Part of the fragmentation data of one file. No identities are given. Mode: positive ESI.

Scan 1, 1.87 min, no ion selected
Mz = [188.9, 191.4, 192.8, 193.0, 193.2, 194.0, 199.4, 204.9, 210.9, 218.0, 218.2, 219.1, 219.3, 219.8, 220.1, 220.2, 223.1, 232.0, 232.4, 233.3, 241.3, 244.2, 245.8, 246.0, 246.3, 259.8, 260.0, 260.4, 261.7, 262.0, 262.2, 262.4, 263.2, 274.0, 276.2, 288.5];
RelativeIntensity = [19, 11, 11, 19, 22, 11, 11, 11, 15, 100, 93, 19, 22, 11, 15, 30, 11, 44, 30, 11, 11, 11, 22, 41, 67, 15, 22, 22, 15, 11, 15, 19, 22, 26, 15, 15];

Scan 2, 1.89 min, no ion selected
Mz = [189.2, 192.9, 193.0, 193.2, 193.4, 194.4, 202.4, 205.3, 217.8, 218.1, 218.4, 218.9, 219.1, 219.3, 220.1, 231.8, 232.0, 232.3, 243.9, 245.9, 246.1, 246.3, 246.6, 247.0, 260.2, 260.4, 261.9, 262.2, 263.5, 274.2, 274.4, 274.6, 276.4, 288.3, 289.9, 292.0];
RelativeIntensity = [19, 10, 19, 13, 10, 10, 13, 10, 13, 100, 61, 10, 26, 13, 19, 32, 26, 35, 13, 13, 19, 42, 16, 16, 23, 10, 16, 23, 10, 13, 10, 13, 10, 26, 13, 16];

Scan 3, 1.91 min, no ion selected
Mz = [189.2, 193.2, 195.2, 199.5, 202.4, 208.8, 210.2, 211.1, 213.5, 214.3, 218.2, 219.1, 219.5, 219.7, 220.0, 220.2, 220.4, 231.1, 231.9, 232.3, 233.0, 246.0, 246.2, 260.0, 260.4, 261.9, 262.1, 262.3, 263.4, 274.2, 274.4, 274.6, 288.3, 289.1, 400.1, 400.4];
RelativeIntensity = [13, 23, 10, 13, 10, 10, 13, 10, 10, 10, 100, 17, 13, 10, 43, 10, 20, 10, 10, 27, 20, 43, 17, 17, 13, 27, 37, 40, 13, 13, 13, 17, 13, 13, 20, 17];

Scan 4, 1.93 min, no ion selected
Mz = [188.9, 189.0, 190.1, 191.0, 191.2, 192.6, 192.8, 205.3, 210.3, 217.9, 218.3, 218.9, 219.3, 219.9, 220.2, 231.9, 232.2, 232.5, 232.9, 238.9, 244.2, 246.2, 246.5, 246.7, 253.3, 260.3, 262.0, 262.3, 264.2, 269.8, 274.1, 274.3, 274.5, 280.0, 291.1, 338.5];
RelativeIntensity = [9, 17, 9, 9, 13, 13, 22, 13, 13, 96, 100, 22, 13, 13, 70, 13, 26, 17, 13, 17, 13, 22, 13, 17, 13, 17, 39, 74, 22, 17, 17, 35, 30, 13, 17, 13];

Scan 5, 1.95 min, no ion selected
Mz = [188.0, 191.0, 191.3, 192.9, 193.1, 193.3, 193.9, 202.4, 203.8, 204.2, 209.6, 210.9, 217.9, 218.0, 218.2, 218.4, 218.6, 218.8, 219.2, 219.4, 220.0, 220.4, 232.2, 232.5, 243.9, 244.4, 246.0, 247.4, 261.9, 262.1, 262.3, 274.0, 274.2, 288.7, 294.0, 357.0];
RelativeIntensity = [17, 9, 9, 9, 9, 22, 9, 17, 17, 13, 17, 13, 43, 70, 61, 65, 26, 13, 17, 17, 13, 13, 17, 30, 13, 17, 22, 22, 26, 100, 52, 26, 48, 13, 13, 17];

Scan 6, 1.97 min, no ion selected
Mz = [186.4, 191.0, 191.5, 193.1, 195.3, 204.0, 208.0, 211.0, 211.2, 212.8, 213.0, 217.7, 217.9, 218.1, 218.3, 220.2, 225.3, 231.9, 232.4, 240.0, 245.9, 246.1, 246.4, 260.1, 261.9, 262.1, 262.3, 262.6, 267.8, 274.0, 274.3, 274.5, 288.3, 302.3, 316.1, 369.6];
RelativeIntensity = [14, 14, 14, 18, 18, 36, 14, 14, 18, 14, 14, 27, 68, 100, 77, 14, 14, 14, 50, 14, 36, 36, 23, 32, 23, 36, 32, 18, 14, 23, 36, 36, 14, 14, 18, 23];

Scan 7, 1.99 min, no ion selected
Mz = [188.9, 190.7, 201.0, 203.9, 204.2, 204.3, 209.7, 211.1, 217.9, 218.2, 218.6, 219.2, 219.9, 220.4, 228.3, 230.9, 231.5, 231.9, 232.0, 232.3, 233.4, 244.3, 245.8, 246.0, 246.3, 246.5, 260.3, 261.8, 262.0, 262.2, 274.2, 274.4, 274.6, 275.2, 275.5, 338.3];
RelativeIntensity = [100, 12, 12, 12, 25, 44, 12, 12, 81, 62, 38, 12, 19, 12, 38, 19, 19, 12, 50, 25, 19, 12, 19, 38, 31, 25, 19, 19, 38, 44, 56, 94, 62, 19, 19, 19];

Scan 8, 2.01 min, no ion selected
Mz = [186.1, 187.3, 189.2, 189.4, 190.9, 191.2, 192.9, 193.3, 195.4, 203.9, 204.1, 204.4, 204.6, 217.7, 218.0, 218.2, 218.4, 220.3, 232.3, 232.5, 246.2, 246.6, 251.2, 260.0, 260.4, 262.1, 262.3, 262.9, 270.7, 274.2, 274.5, 275.1, 297.1, 338.4, 339.6, 416.4];
RelativeIntensity = [18, 27, 27, 18, 18, 18, 27, 36, 27, 27, 36, 27, 36, 27, 91, 100, 64, 45, 55, 36, 73, 36, 27, 55, 36, 91, 55, 36, 27, 82, 64, 27, 27, 27, 36, 27];

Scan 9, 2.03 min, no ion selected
Mz = [192.7, 193.2, 193.8, 195.4, 203.9, 204.1, 204.3, 205.0, 205.3, 207.9, 212.9, 215.9, 217.9, 218.1, 218.4, 220.3, 231.8, 245.3, 246.0, 246.3, 246.6, 247.0, 247.3, 255.1, 256.4, 259.9, 260.2, 262.0, 262.2, 273.9, 274.3, 280.8, 310.1, 324.7, 369.4, 393.6];
RelativeIntensity = [18, 18, 45, 27, 55, 64, 64, 18, 27, 18, 18, 18, 91, 100, 36, 27, 36, 18, 27, 55, 64, 36, 27, 36, 27, 27, 27, 55, 36, 36, 82, 27, 27, 27, 36, 27];

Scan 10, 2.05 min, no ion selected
Mz = [187.9, 193.1, 193.5, 195.4, 198.8, 202.3, 203.8, 203.9, 204.3, 204.9, 211.1, 211.3, 213.4, 213.8, 217.9, 218.1, 218.3, 218.8, 220.1, 232.3, 233.3, 235.3, 243.1, 246.0, 246.3, 262.0, 262.3, 262.5, 263.0, 274.0, 274.3, 274.9, 284.0, 300.7, 310.2, 401.9];
RelativeIntensity = [12, 12, 12, 18, 12, 12, 18, 24, 100, 35, 24, 12, 12, 12, 29, 35, 41, 12, 12, 18, 24, 18, 24, 41, 71, 35, 53, 18, 18, 47, 47, 18, 18, 18, 18, 18];

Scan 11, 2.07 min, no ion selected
Mz = [189.0, 189.5, 193.2, 201.2, 202.7, 203.8, 204.0, 204.4, 205.1, 211.0, 211.5, 212.9, 217.9, 218.2, 218.9, 220.0, 228.2, 230.2, 231.9, 245.9, 246.2, 246.3, 247.7, 248.3, 252.4, 262.0, 262.2, 263.5, 274.0, 274.3, 274.5, 302.3, 325.6, 326.4, 337.9, 369.2];
RelativeIntensity = [18, 18, 24, 12, 18, 59, 100, 88, 12, 12, 18, 18, 53, 35, 24, 18, 12, 12, 18, 18, 47, 71, 18, 18, 18, 24, 24, 18, 24, 47, 35, 24, 18, 18, 18, 24];

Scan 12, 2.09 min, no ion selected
Mz = [193.9, 194.4, 194.9, 195.4, 196.9, 203.9, 204.0, 204.2, 204.6, 207.9, 213.1, 213.4, 217.9, 218.2, 242.3, 244.1, 246.0, 246.2, 246.4, 246.6, 247.1, 261.8, 262.2, 262.4, 262.9, 274.1, 274.3, 274.5, 274.7, 275.0, 275.3, 316.2, 336.0, 342.5, 369.7, 422.6];
RelativeIntensity = [31, 15, 15, 15, 15, 38, 62, 100, 23, 15, 15, 23, 31, 23, 31, 23, 38, 100, 92, 23, 23, 38, 31, 23, 23, 31, 77, 69, 23, 23, 23, 23, 23, 23, 31, 23];

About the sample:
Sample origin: Homo sapiens
Instrument: ABI Sciex 5500 QTrap
Time: 24 h
Dose: 200 nM
Medium: RPMI-1640 with 10% dialyzed FBS
Material: breast cancer cells
Strain: BT-474
Method: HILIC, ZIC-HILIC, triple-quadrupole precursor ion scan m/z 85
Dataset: Relative concentrations of acylcarnitines in BT-474 cells treated with FASN inhibitors TVB-2640 and TVB-3166
